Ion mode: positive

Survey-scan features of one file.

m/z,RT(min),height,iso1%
146.164,0.69,2.7e2,7
110.001,0.71,7.6e2,-
111.010,0.71,3.0e2,-
114.988,0.71,1.6e2,17
223.986,0.72,4.4e2,-
200.971,0.72,3.2e2,-
182.961,0.72,2.7e2,-
198.939,0.72,2.6e2,20
112.006,0.72,2.6e2,9
128.019,0.72,2.0e2,-
224.989,0.72,1.8e2,-
151.035,0.72,1.7e2,-
112.008,0.73,2.8e2,9
225.987,0.73,1.8e2,-
125.987,0.73,1.6e2,-
131.127,0.74,3.7e2,12
322.860,0.76,3.6e2,-
1222.326,0.78,2.1e2,-
546.711,0.78,1.9e2,-
374.802,0.78,1.9e2,-
291.850,0.78,1.4e2,-
290.841,0.79,3.1e3,-
206.878,0.79,1.9e3,-
542.712,0.79,1.3e3,-
292.842,0.79,1.1e3,-
458.756,0.79,9.9e2,-
632.630,0.79,8.4e2,-
716.585,0.79,8.1e2,-
544.711,0.79,7.3e2,-
208.884,0.79,6.0e2,-
800.543,0.79,5.9e2,-
718.585,0.79,5.9e2,-
548.674,0.79,5.6e2,-
634.627,0.79,5.3e2,-
464.714,0.79,5.1e2,-
802.541,0.79,4.6e2,-
884.499,0.79,4.6e2,-
806.507,0.79,4.2e2,-
722.551,0.79,3.7e2,-
970.454,0.79,3.1e2,-
